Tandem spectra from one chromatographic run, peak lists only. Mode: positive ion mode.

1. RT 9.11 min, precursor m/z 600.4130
+++ > 30 %: 101.0584; 101.0658
++ 10–30 %: 102.0607; 275.1861
+ ≤ 10 %: 540.3748; 367.1640; 399.1809; 105.0735; 216.9618; 321.2549; 303.1797; 537.8395; 117.0993; 195.1362; 179.0724; 310.2419; 222.0993; 119.0809; 215.2034; 239.1879; 419.2687; 475.3860; 454.2284; 133.0922; 331.2032; 378.1911; 474.1696; 516.1977; 559.2343; 209.0471; 415.1595; 437.2743; 464.2116; 102.0455; 102.0731; 217.1397

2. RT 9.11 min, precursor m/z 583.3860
+++ > 30 %: 101.0613
++ 10–30 %: 313.0895
+ ≤ 10 %: 117.0932; 83.0936; 449.2534; 159.1004; 456.0867; 572.4054; 147.1014; 152.1090; 317.2138; 467.2605; 485.3452; 452.2335; 453.9754; 458.2017; 272.0851; 565.3090; 217.1248; 436.2331; 491.9968; 522.3223; 381.1795; 102.0640; 197.0998; 526.3420; 301.0908; 382.9420; 395.1573; 507.2396; 264.1260; 426.2287; 446.6704; 89.0586; 221.1457; 227.2090

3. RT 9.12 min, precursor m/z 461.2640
+++ > 30 %: 123.1268; 421.1895; 368.7118; 279.1614; 342.2177; 262.1144; 124.0893; 406.2038; 207.1774; 225.0659; 379.1171; 380.3371; 210.9206; 317.1846; 456.0929; 168.0405; 415.2297; 422.2487; 117.0713; 400.0561; 352.1571; 415.1074; 276.0731; 377.2115; 377.2229; 401.1809; 458.4452; 136.0563; 227.1627; 275.1052; 300.1283; 417.2967; 149.0258; 301.2312; 123.0775; 287.2356

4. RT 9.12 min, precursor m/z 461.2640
+++ > 30 %: 334.2192; 421.1807; 337.1499; 297.1250; 236.1250; 265.1137; 379.1961; 303.1632; 287.3553; 110.9545; 208.9780; 227.0938; 420.2696; 452.6659; 159.0317; 308.8813; 403.1594; 291.1776; 390.1315; 397.1906; 112.0794; 169.0586; 189.1655; 398.1686; 86.0902; 175.0336; 243.0837; 260.9767; 274.1211; 315.0825; 336.1741; 345.0323; 379.8275; 380.1929; 380.2076

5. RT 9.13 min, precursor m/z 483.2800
+++ > 30 %: 361.1429; 375.3769; 443.2154; 362.1398; 117.0952; 130.0876; 373.9195; 452.1375; 131.0898; 355.2201; 407.1805; 300.1541; 311.1140; 369.0701; 167.0987; 170.0343; 255.2003; 415.2305; 100.1092; 244.8493; 336.1171; 353.8651; 443.0204; 443.2357; 444.1839; 111.1165; 301.1790; 316.0901; 471.1501; 226.0796; 259.1725; 358.1426; 362.0483; 449.3098; 217.0833

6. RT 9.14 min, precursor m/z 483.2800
+++ > 30 %: 361.1340; 443.1762; 207.0650; 155.0911; 371.0350; 271.1598; 89.0652; 357.1690; 399.2230
++ 10–30 %: 399.0616; 406.2141; 361.1786; 281.0159; 377.1539; 401.1735; 95.0868; 371.2101; 427.1624; 447.2596; 71.0847; 192.9287; 357.1443; 465.3183; 177.1186; 199.0265; 251.0730; 256.0750; 319.1541; 354.8011; 357.2024; 273.0728; 305.0528; 313.1786; 395.1791; 401.2376; 177.1093

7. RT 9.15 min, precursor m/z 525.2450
+++ > 30 %: 210.0866
++ 10–30 %: 110.0353; 138.0671; 309.1330; 311.1487
+ ≤ 10 %: 123.0403; 238.1177; 425.2254; 237.1068; 339.1777; 211.0984; 211.0862

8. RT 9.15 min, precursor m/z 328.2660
+++ > 30 %: 195.1190; 251.1504; 93.0738
++ 10–30 %: 251.1585; 328.2708; 129.0723; 238.0779; 148.1156; 243.1715; 310.2491; 208.1256; 229.1503; 282.0648; 158.9745; 264.1392; 266.1881; 298.0395; 300.1262; 102.0924; 185.0518; 204.1741; 284.2426; 137.1058; 226.0888; 255.1035; 270.2321
+ ≤ 10 %: 143.0007; 215.1689; 218.1162; 287.2074; 69.0174; 114.0470; 170.9993; 205.9026; 272.2113; 267.0184

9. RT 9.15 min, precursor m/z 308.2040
+++ > 30 %: 140.1156; 102.0939; 147.1143; 224.1713; 231.1198; 238.1440; 175.1245; 184.1728; 185.0974; 126.0919; 137.0236; 280.2092
++ 10–30 %: 225.0626; 293.2258; 149.0650; 93.0721; 98.9828; 109.1010; 253.1350; 268.0691; 183.1658; 262.1686; 169.1065; 246.1857; 251.1683; 250.1484; 277.1200; 292.1316; 189.0207; 266.1717; 291.1050; 149.0171; 204.9788; 263.1500; 265.1452; 291.1182

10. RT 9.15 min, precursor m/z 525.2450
+++ > 30 %: 210.0867
++ 10–30 %: 309.1356; 110.0353
+ ≤ 10 %: 311.1550; 123.0430; 211.0931; 138.0661; 311.1414; 425.2188; 310.1405; 238.1258; 312.1533

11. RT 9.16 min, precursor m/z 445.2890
+++ > 30 %: 354.3321; 130.0765; 247.2007; 151.1238; 429.0238; 153.0096; 278.2101; 365.2911; 203.0467; 357.2409; 324.3820; 266.1957; 234.1940; 317.1358; 405.1539
++ 10–30 %: 406.1646; 161.1393; 177.0814; 243.1026; 339.2030; 260.1847; 358.1954; 211.1497; 235.1564; 297.2319; 317.2289; 352.2888; 147.9956; 177.0312; 329.2520; 331.1778; 345.1305

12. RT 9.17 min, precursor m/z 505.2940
+++ > 30 %: 423.3037; 87.0459; 277.1459; 275.1353; 381.1098; 337.1825; 159.0782; 445.2307; 322.7170; 241.1322; 361.1600; 442.2664; 343.7270; 357.8214; 171.0811; 198.0307; 317.2121; 400.9797; 457.2025; 157.0819; 420.7834; 424.1308; 465.0804; 465.3009; 238.1512; 251.0974; 423.1433; 207.0217; 217.0552; 242.9353; 244.1358; 274.8212; 313.1051; 460.3740; 465.1127; 495.8018

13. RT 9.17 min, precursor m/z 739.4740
+++ > 30 %: 739.4822
+ ≤ 10 %: 677.0126; 382.2426; 437.0630; 394.3003; 643.4299; 675.3506; 454.2137; 317.1347; 455.2060; 395.1844; 324.2437; 267.1220; 360.2291; 435.3065; 652.4783; 455.9173; 493.2190; 575.1723; 639.1326; 681.2076; 722.3889; 377.0605; 421.2423; 431.8994; 566.2888; 658.2802; 679.3279; 732.0950; 520.3702; 520.4822; 575.8497; 693.3563; 412.0873; 535.8025; 699.3781

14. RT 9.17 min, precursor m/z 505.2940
+++ > 30 %: 280.1575; 379.9106; 329.1439; 192.0858; 423.1172; 469.2598; 347.1241; 293.1442; 424.1457; 331.2269; 125.0402; 306.6706; 320.1429; 273.2452; 487.2695; 239.1013; 177.1122; 311.1225; 381.2107; 337.1502; 367.6554; 372.2754; 401.2487; 135.1157; 132.0310; 219.0199; 272.2033; 291.1881; 459.2274; 464.2717; 167.1236; 337.0995; 385.2538; 391.1552; 478.2770; 211.1943

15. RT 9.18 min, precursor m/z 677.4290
+++ > 30 %: 560.2343; 577.9779; 265.1210; 443.1423; 144.1292; 466.6680; 544.1261; 126.0291; 335.1652; 536.2948; 555.6498; 378.0439; 333.7695; 401.1784; 595.9933; 626.2858; 333.6523; 435.2198; 381.1921; 554.9750; 589.2936; 616.8053; 334.2019; 343.0683; 204.9607; 231.1368; 450.2462; 467.9580; 343.1631; 448.1482; 672.3134; 64.9801; 291.0776; 297.9241; 410.2729; 434.1723

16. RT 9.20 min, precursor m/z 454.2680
+++ > 30 %: 313.2738
++ 10–30 %: 454.2739; 361.2420; 332.0734; 275.1723; 380.2366
+ ≤ 10 %: 247.0942; 372.1661; 332.1814; 420.7280; 324.1487; 181.1647; 238.8691; 368.1344; 85.0990; 155.0093; 417.7668; 423.1487; 437.3897; 89.0560; 203.1754; 329.2236; 282.2811; 314.2738; 330.4118; 393.4340; 399.0939; 438.2311; 444.0561; 177.1573; 282.2914; 299.1638; 335.1826; 357.1520; 373.3035; 413.2401

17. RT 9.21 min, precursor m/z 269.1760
+++ > 30 %: 200.1028; 252.1782; 199.1431; 200.1120
++ 10–30 %: 171.1116; 214.1215; 199.1331; 121.1023; 95.0856; 185.1262; 237.1560; 124.1196; 211.1373; 171.0991; 199.1535; 69.0370; 69.0704; 240.1656; 228.1399; 198.1322; 133.0768; 170.0975; 187.9804; 156.0809; 184.1104; 186.0906; 240.0879; 241.0818; 81.0754; 109.1096; 212.1547; 109.0993; 251.1602; 222.0614; 229.1917; 167.0864

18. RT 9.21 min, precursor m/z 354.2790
+++ > 30 %: 236.2032; 208.2052
++ 10–30 %: 218.2003; 152.1539; 138.1378; 152.1444; 135.1209; 249.1844; 138.1257; 313.2244; 164.8767; 223.1428; 294.1985
+ ≤ 10 %: 193.1239; 295.2534; 97.1086; 226.2294; 298.2627; 152.1385; 109.1056; 172.0393; 166.1618; 309.2133; 254.8683; 85.1084; 100.1181; 237.2091; 171.0605; 297.1310; 167.0515; 211.0947; 101.1210; 126.9819; 139.1145; 210.8773; 92.0584

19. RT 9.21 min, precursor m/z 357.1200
+++ > 30 %: 340.3021; 217.1200; 287.1895; 191.1527; 317.1992; 329.1623; 179.0554; 191.1427; 173.1359; 219.1368; 340.2233; 143.0892
++ 10–30 %: 257.2104; 339.2515; 64.0094; 230.1095; 164.1527; 230.1946; 319.2336; 322.2495; 174.1301; 227.1791; 339.2837; 178.0863; 317.1768; 107.0863; 258.1271; 297.1965; 302.2880; 83.0872; 121.1002; 133.0313; 340.1302; 135.0775; 148.1138; 256.1969

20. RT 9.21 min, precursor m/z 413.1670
+++ > 30 %: 174.1299; 300.1420; 379.0668; 269.2534; 273.1149; 209.0771; 251.1800; 300.1271; 413.1656; 301.1413; 345.2341; 198.0910; 332.2387; 83.0841; 242.1648; 373.1387; 204.8900; 297.0409; 189.0623; 315.1551; 339.0801; 110.9790; 331.1345; 367.1230; 369.9785; 107.0520; 178.0234; 265.1575; 295.0987; 332.8605

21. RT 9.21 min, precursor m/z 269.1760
+++ > 30 %: 200.1090; 252.1783; 172.1118; 228.1479; 200.1009; 199.1380; 171.1095; 123.1193; 184.1144; 214.1256
++ 10–30 %: 93.0730; 199.1278; 185.1201; 213.1656; 200.1439; 105.0437; 212.1422; 142.0843; 241.1467; 254.1054; 167.0761; 213.1577; 95.0881; 135.1152; 182.0991; 202.1293; 212.1163; 254.1682; 241.1848; 81.0739; 124.1216; 256.1129; 79.0530; 228.2348; 126.9697; 173.0885

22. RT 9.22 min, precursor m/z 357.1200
+++ > 30 %: 354.3283; 205.1258; 256.8670; 317.2011; 317.1885; 340.2905; 133.1013; 205.1339; 128.0827; 284.2358; 312.2386; 311.2007; 135.1180; 276.2747; 336.7115; 163.1486; 215.1062; 275.1879; 312.1622; 187.1042; 234.1409; 288.1743; 124.0479; 187.0529; 211.1037; 279.1586; 103.0912; 109.1046; 150.1297; 164.9517; 256.1216; 200.2117; 201.1705; 219.1369; 271.1743; 317.2172

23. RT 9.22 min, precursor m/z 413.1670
+++ > 30 %: 209.0721; 324.3325; 396.2684; 128.1090; 297.0480; 165.0753; 208.0642; 332.2055; 372.1705; 189.0584; 210.0871; 343.2607; 324.3600; 332.2307; 209.0806; 321.2219; 166.9935; 213.1649; 223.1549; 281.1633; 351.6557; 328.7438; 372.1382; 233.1891; 113.9835; 246.9946; 297.0314; 349.1750
++ 10–30 %: 179.1032; 331.2201; 348.2233; 373.2182; 383.2737; 173.9018; 374.2171; 395.3415

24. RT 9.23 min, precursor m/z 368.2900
+++ > 30 %: 329.0985; 324.3304; 226.8748; 257.2065; 263.1303; 81.0741; 248.0816; 286.2061; 338.2955; 210.0793; 281.1547; 350.1361; 368.2940; 105.0322; 147.0703; 189.1008; 226.8651; 298.2565; 209.0441; 240.0747; 306.1889; 137.0967; 163.1065; 175.1180; 201.1566; 232.1033; 287.2139; 190.1284; 200.1046; 231.1187; 333.1779; 349.1012; 109.0982; 192.1159; 212.2353; 267.1246

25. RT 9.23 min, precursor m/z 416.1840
+++ > 30 %: 334.8476; 145.0455; 147.0909; 149.0597; 282.8205; 375.1484; 317.2468; 357.2105; 376.0208
++ 10–30 %: 137.0612; 236.0585; 375.0954; 296.0288; 297.2326; 296.1665; 86.0433; 265.1437; 291.1297; 239.1626; 257.8249; 288.2281; 306.2225; 319.2059; 152.0752; 178.1376; 238.1181; 262.1811; 294.1668; 305.0271; 305.0443; 357.3167; 371.1198; 375.2573; 297.2807; 181.0958; 186.9240

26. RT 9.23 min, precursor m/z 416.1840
+++ > 30 %: 297.2829; 127.0793; 335.0511; 184.1288; 275.1821; 375.2159; 329.2449; 334.8632; 303.2462; 334.1547; 355.2961
++ 10–30 %: 231.1778; 334.8331; 127.1125; 361.1636; 344.6749; 375.1851; 333.0089; 335.1882; 370.3096; 240.9782; 388.2493; 101.0631; 157.0487; 229.1947; 312.1589; 333.2275; 335.1659; 297.2617; 394.1870; 402.1427; 112.9747; 173.0965; 233.1293; 315.2016; 203.0384

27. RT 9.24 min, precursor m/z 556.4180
+++ > 30 %: 236.1628; 483.3946; 237.1597
++ 10–30 %: 358.1718; 471.1167; 479.2802; 477.3477; 232.1485; 178.1741; 313.1899; 347.7187; 514.3816; 277.0905; 323.1512; 462.2775; 528.1749; 539.3870; 156.0834; 458.2633; 401.2060; 477.3023; 534.1127; 514.2628; 539.0756; 219.1229; 276.2351; 341.1725; 345.2130; 515.1994; 229.0797; 277.1842; 373.1786; 439.9116; 499.2984
+ ≤ 10 %: 190.1566; 389.9575

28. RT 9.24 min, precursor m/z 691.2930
+++ > 30 %: 357.1497
++ 10–30 %: 357.1184
+ ≤ 10 %: 501.2700; 592.3481; 651.4047; 358.1587; 453.2186; 609.3761; 605.8057; 673.1741; 71.0304; 55.0504; 359.1626; 650.9323; 676.2722; 413.1914; 414.2098; 610.3564; 136.0702; 545.3887; 567.3103; 627.4248; 133.0808; 351.1301; 581.2778; 650.3679; 651.4797; 674.4532; 323.1180; 413.1789; 475.2245; 576.8011; 605.0423; 624.2389; 645.3184; 685.8807

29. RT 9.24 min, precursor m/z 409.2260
+++ > 30 %: 251.1491; 279.1367; 251.1384
++ 10–30 %: 241.1590; 287.1811; 223.1131; 107.0906; 269.1591; 272.1333; 327.2076; 329.1850; 368.2069; 391.2319; 368.1596; 269.1423; 267.1477; 369.2351
+ ≤ 10 %: 223.1507; 381.2086; 191.1058; 236.1044; 282.1413; 392.2397; 178.1025; 257.0687; 342.1497; 181.1019; 384.3658; 391.3033; 173.0795; 207.1224; 151.1057; 193.0841; 267.1802; 295.0858; 205.1071

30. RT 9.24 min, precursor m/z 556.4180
+++ > 30 %: 538.4263; 236.1659; 235.1570; 511.3036; 418.2568; 279.1052; 236.1583; 137.0606; 476.2562; 489.3416
++ 10–30 %: 315.1900; 539.0196; 270.1284; 413.3622; 520.2627; 358.1472; 353.1216; 277.2311; 395.1759; 515.2392; 521.2780; 243.2022; 405.2203; 407.2355; 516.7191; 90.0639; 281.1314; 305.1571; 338.1766; 434.2308; 438.2427; 439.7294; 538.1976; 538.3374; 277.1109; 352.1277

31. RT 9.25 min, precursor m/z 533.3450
+++ > 30 %: 368.3242; 315.0813; 207.0673; 410.1399; 210.0883; 411.1374; 433.3136; 212.0707; 358.1410; 493.2826; 135.0811; 493.1487
++ 10–30 %: 462.3031; 407.1806; 309.8123; 127.0333; 141.0614; 497.4067; 503.2019; 515.3248; 123.1198; 331.1888; 353.2367; 493.1754; 451.1227; 470.3413; 336.0447; 253.2348; 306.1698; 410.1193; 516.3010; 276.1762; 449.1019; 485.2093; 410.9607; 492.0255

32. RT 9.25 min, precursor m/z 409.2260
+++ > 30 %: 251.1453; 279.1415; 269.1547; 223.1190
++ 10–30 %: 201.1327; 283.1683; 255.1462; 369.1432
+ ≤ 10 %: 328.2124; 278.1300; 209.1013; 369.2101; 368.2314; 242.1723; 191.1171; 237.1010; 251.1931; 223.1475; 176.1539; 246.1583; 261.1276; 175.1433; 211.1160; 239.0828; 297.1555; 125.0762; 177.1553; 235.1141; 171.0306; 209.1363; 241.1061; 357.1559; 241.1623; 245.1247; 199.1059; 221.1218

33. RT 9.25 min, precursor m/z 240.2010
+++ > 30 %: 158.1527
++ 10–30 %: 88.0764; 116.1098
+ ≤ 10 %: 102.0907; 159.1587; 102.0970; 71.0921; 74.0619; 55.0594; 143.0941; 171.1059; 194.1159; 88.0686; 225.1020; 138.0434

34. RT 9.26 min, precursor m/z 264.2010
+++ > 30 %: 249.1537; 235.1306; 221.1343; 235.1421; 121.1021; 215.7730; 247.1116; 138.0957; 180.1472; 207.1612; 129.0635; 136.0986; 208.1011; 234.1234; 250.1310; 220.1140; 237.1509; 248.1277; 249.1178; 236.1450; 229.1860
++ 10–30 %: 236.1332; 159.1203; 236.1548; 94.0743; 106.0709; 206.1262; 223.0527; 250.0841; 93.0726; 185.1202; 123.1238; 189.1248; 213.0263; 222.1243; 109.0986

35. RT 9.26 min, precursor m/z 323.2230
+++ > 30 %: 241.1734
++ 10–30 %: 241.1862; 242.1778
+ ≤ 10 %: 283.2065; 242.1866; 79.0574; 205.1085; 117.0508; 221.0495; 306.1900; 193.0888

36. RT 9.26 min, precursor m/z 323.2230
+++ > 30 %: 241.1727
+ ≤ 10 %: 242.1825; 207.1386; 222.1891; 283.2137; 149.0727; 281.1964; 305.2028; 227.0647; 282.2957; 242.1720; 98.9762; 236.1176

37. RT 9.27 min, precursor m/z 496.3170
+++ > 30 %: 184.0758; 104.1101
++ 10–30 %: 414.1275; 478.3331
+ ≤ 10 %: 109.1002; 195.1251; 231.1478; 415.1122; 86.0939; 337.1856; 414.8007; 397.1640; 330.1672; 351.1647; 281.1066; 125.0592; 156.0844; 258.1187; 319.1428; 372.1462; 211.0993; 314.2873; 419.2654; 185.0814; 310.2440; 381.2794; 211.1219; 258.1005; 335.1695; 466.8049; 287.1661; 105.1119; 145.1051; 165.0182; 360.1760; 263.0627

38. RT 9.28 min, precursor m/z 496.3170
+++ > 30 %: 184.0748; 104.1061; 104.1129; 184.0670
++ 10–30 %: 414.1483; 241.1116
+ ≤ 10 %: 185.0728; 415.1208; 414.1200; 58.0671; 414.2634; 352.3082; 125.0956; 355.1967; 427.2110; 163.0208; 392.3067; 289.1827; 387.2821; 456.3076; 105.1157; 355.1674; 409.0947; 478.3479; 131.0903; 209.1078; 215.0929; 253.1978; 351.1475; 369.1355; 461.2824; 496.3215; 365.1565; 207.0567; 457.2020; 313.1895

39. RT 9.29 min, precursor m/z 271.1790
+++ > 30 %: 95.0894; 109.1050; 185.1264; 81.0707; 213.0606; 137.9680
++ 10–30 %: 99.0730; 105.0694; 241.0936; 137.1324; 215.1452; 242.0947; 171.1093; 123.1231; 242.1642; 107.0676; 239.1405; 147.0861; 109.0992; 83.0919; 161.1055; 199.1557; 253.1697; 255.0816; 271.1760; 183.0793; 113.0481; 96.0914; 125.1314; 172.1091; 188.1077; 215.1212; 68.0609; 119.0543; 165.1662; 189.1023

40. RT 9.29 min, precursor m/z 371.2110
+++ > 30 %: 283.1779; 105.0352; 293.1554; 173.0626; 295.1458; 161.1323; 181.0986; 121.1122
++ 10–30 %: 251.1640; 113.0640; 159.0835; 135.1232; 265.1649; 122.1088; 163.1108; 330.0964; 170.0374; 255.1294; 293.1405; 119.0827; 135.0444; 137.1386; 281.1929; 294.1607; 107.0739; 311.0582; 237.1686; 243.0965; 271.1483; 290.2107; 302.1865; 330.1961; 77.0414; 105.0714; 135.1121; 144.0285

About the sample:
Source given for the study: cover crops
Preparation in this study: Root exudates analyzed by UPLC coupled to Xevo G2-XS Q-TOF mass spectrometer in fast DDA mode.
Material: root exudate
Data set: CoverCrop RootExudates LCMS/MS DDA
Repository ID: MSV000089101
